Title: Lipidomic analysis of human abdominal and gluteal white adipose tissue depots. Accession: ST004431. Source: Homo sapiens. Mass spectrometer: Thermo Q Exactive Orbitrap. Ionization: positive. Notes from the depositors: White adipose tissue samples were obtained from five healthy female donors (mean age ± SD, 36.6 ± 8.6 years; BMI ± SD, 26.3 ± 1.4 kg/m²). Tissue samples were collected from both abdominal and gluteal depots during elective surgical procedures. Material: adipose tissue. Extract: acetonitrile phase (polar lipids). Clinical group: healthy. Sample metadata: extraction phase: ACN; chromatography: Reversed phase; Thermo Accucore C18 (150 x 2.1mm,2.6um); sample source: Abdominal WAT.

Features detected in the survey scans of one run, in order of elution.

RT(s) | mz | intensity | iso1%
1982 | 686.767 | 2.7e4 | -
1982 | 446.829 | 2.6e4 | -
1982 | 318.939 | 2.6e4 | -
1982 | 667.090 | 2.4e4 | -
1982 | 303.903 | 2.2e4 | -
1982 | 322.935 | 2.2e4 | -
1982 | 334.224 | 2.0e4 | -
1985 | 402.904 | 1.2e5 | 18
1985 | 476.849 | 8.8e4 | -
1985 | 470.892 | 7.4e4 | -
1985 | 482.806 | 4.9e4 | -
1985 | 630.234 | 3.5e4 | 93
1985 | 601.218 | 3.1e4 | -
1985 | 634.758 | 3.1e4 | -
1985 | 384.797 | 3.0e4 | -
1985 | 696.789 | 2.8e4 | -
1985 | 702.745 | 2.7e4 | -
1985 | 696.441 | 2.6e4 | -
1985 | 744.270 | 2.0e4 | -
1985 | 681.766 | 2.0e4 | -
1987 | 408.861 | 8.1e4 | -
1987 | 420.785 | 6.9e4 | -
1987 | 566.770 | 4.7e4 | -
1987 | 540.735 | 3.2e4 | -
1987 | 691.037 | 2.8e4 | -
1987 | 420.901 | 2.7e4 | -
1987 | 562.717 | 2.6e4 | -
1987 | 752.874 | 2.4e4 | -
1987 | 709.049 | 2.1e4 | -
1987 | 372.884 | 2.0e4 | -
1987 | 278.863 | 1.8e4 | -
1990 | 414.818 | 4.8e4 | -
1990 | 270.972 | 4.4e4 | -
1990 | 645.244 | 2.4e4 | -
1990 | 680.749 | 2.1e4 | -
1993 | 326.986 | 5.4e4 | -
1993 | 398.803 | 5.1e4 | -
1993 | 381.900 | 4.7e4 | -
1993 | 358.883 | 3.2e4 | -
1993 | 341.862 | 2.8e4 | -
1993 | 612.760 | 2.8e4 | -
1993 | 674.791 | 2.7e4 | -
1993 | 518.753 | 2.7e4 | -
1993 | 458.861 | 2.6e4 | -
1993 | 360.894 | 2.4e4 | -
1993 | 696.727 | 2.1e4 | -
1993 | 484.895 | 2.0e4 | -
1996 | 498.782 | 5.5e4 | -
1996 | 307.955 | 4.7e4 | -
1996 | 313.911 | 4.1e4 | -
1996 | 376.821 | 3.4e4 | -
1996 | 522.840 | 2.6e4 | -
1996 | 340.874 | 2.0e4 | -
1996 | 300.835 | 1.9e4 | -
1998 | 300.025 | 4.7e4 | -
1998 | 417.848 | 3.1e4 | -
1998 | 373.969 | 2.9e4 | -
1998 | 600.851 | 2.8e4 | -
1998 | 735.064 | 2.4e4 | -
1998 | 530.889 | 2.4e4 | -
1998 | 630.734 | 2.3e4 | -
2001 | 334.916 | 1.2e5 | 17
2001 | 400.930 | 4.1e4 | -
2001 | 292.943 | 4.0e4 | -
2001 | 280.994 | 3.0e4 | -
2001 | 436.880 | 2.6e4 | -
2001 | 440.811 | 2.5e4 | -
2001 | 379.938 | 2.1e4 | -
2001 | 736.764 | 1.7e4 | -
2004 | 430.794 | 9.4e4 | -
2004 | 464.875 | 7.1e4 | -
2004 | 623.064 | 4.3e4 | -
2004 | 659.753 | 3.8e4 | -
2004 | 357.956 | 3.2e4 | -
2004 | 644.909 | 3.1e4 | -
2004 | 279.033 | 2.8e4 | -
2004 | 394.974 | 2.2e4 | -
2004 | 508.799 | 2.1e4 | -
2004 | 437.913 | 2.1e4 | -
2004 | 600.788 | 2.1e4 | -
2004 | 368.265 | 1.9e4 | -
2004 | 257.978 | 1.8e4 | -
2007 | 532.862 | 4.4e4 | -
2007 | 284.939 | 4.2e4 | -
2007 | 266.928 | 3.6e4 | -
2007 | 315.909 | 2.7e4 | -
2007 | 496.824 | 2.4e4 | -
2007 | 668.775 | 2.3e4 | -
2007 | 436.930 | 2.3e4 | -
2007 | 360.239 | 2.1e4 | -
2007 | 351.987 | 2.0e4 | -
2009 | 354.938 | 2.0e4 | -
2009 | 463.891 | 1.9e4 | -
2009 | 758.758 | 1.8e4 | -
2012 | 316.929 | 2.5e4 | -
2012 | 616.767 | 2.2e4 | -
2012 | 414.897 | 2.1e4 | -
2012 | 752.742 | 2.1e4 | -
2012 | 388.307 | 1.6e4 | -
2015 | 456.944 | 3.9e4 | -
2015 | 348.933 | 3.6e4 | -
2015 | 486.809 | 3.5e4 | -
2015 | 628.740 | 2.8e4 | -
2015 | 376.872 | 2.7e4 | -
2015 | 623.231 | 2.5e4 | -
2015 | 264.967 | 2.5e4 | -
2015 | 594.833 | 2.2e4 | -
2015 | 335.033 | 1.9e4 | -
2015 | 280.213 | 1.8e4 | -
2015 | 384.297 | 1.5e4 | -
2017 | 527.870 | 1.9e4 | -
2020 | 459.848 | 2.9e4 | -
2020 | 546.866 | 2.7e4 | -
2020 | 436.343 | 2.0e4 | -
2020 | 279.196 | 1.8e4 | -
2020 | 360.275 | 1.7e4 | -
2020 | 584.527 | 1.7e4 | -
2023 | 610.811 | 3.3e4 | -
2023 | 527.835 | 2.7e4 | -
2023 | 684.754 | 2.1e4 | -
2023 | 329.233 | 1.9e4 | -
2023 | 318.192 | 1.7e4 | -
2023 | 358.296 | 1.7e4 | -
2026 | 542.824 | 2.4e4 | -
2026 | 300.262 | 1.8e4 | -
2029 | 430.875 | 3.2e4 | -
2029 | 292.986 | 2.3e4 | -
2029 | 370.916 | 2.2e4 | -
2029 | 288.181 | 2.1e4 | -
2029 | 447.784 | 1.9e4 | -
2029 | 482.407 | 1.9e4 | -
2031 | 325.918 | 2.4e4 | -
2031 | 659.585 | 2.2e4 | -
2031 | 462.331 | 2.0e4 | -
2031 | 329.281 | 1.9e4 | -
2031 | 334.223 | 1.7e4 | -
2034 | 346.010 | 1.7e4 | -
2037 | 314.233 | 2.4e4 | -
2037 | 433.898 | 2.1e4 | -
2037 | 540.909 | 1.9e4 | -
2037 | 255.123 | 1.8e4 | -
2042 | 374.255 | 2.2e4 | -
2042 | 359.953 | 2.0e4 | -
2042 | 273.134 | 1.9e4 | -
2045 | 347.900 | 3.0e4 | -
2045 | 360.312 | 2.2e4 | -
2045 | 526.432 | 1.9e4 | -
2045 | 342.861 | 1.9e4 | -
2045 | 520.511 | 1.9e4 | -
2048 | 717.453 | 2.4e4 | -
2048 | 470.823 | 2.3e4 | -
2050 | 385.296 | 2.1e4 | -
2050 | 280.213 | 1.9e4 | -
2050 | 307.248 | 1.8e4 | -
2050 | 818.577 | 1.7e4 | -
2050 | 758.758 | 1.7e4 | -
2053 | 504.819 | 2.0e4 | -
2056 | 678.798 | 2.6e4 | -
2056 | 746.785 | 2.1e4 | -
2056 | 329.281 | 2.0e4 | -
2056 | 440.811 | 1.9e4 | -
2059 | 346.223 | 2.3e4 | -
2064 | 318.228 | 2.1e4 | -
2067 | 318.192 | 2.1e4 | -
2069 | 593.545 | 2.5e4 | -
2072 | 651.337 | 1.8e4 | -
2075 | 286.202 | 2.0e4 | -
2075 | 295.154 | 1.8e4 | -
2077 | 360.239 | 2.3e4 | -
2077 | 630.234 | 1.7e4 | 122
2080 | 696.788 | 2.3e4 | -
2080 | 337.236 | 1.9e4 | -
2083 | 289.249 | 2.0e4 | -
2083 | 508.369 | 1.6e4 | -
2085 | 295.191 | 2.2e4 | -
2085 | 273.134 | 1.7e4 | -
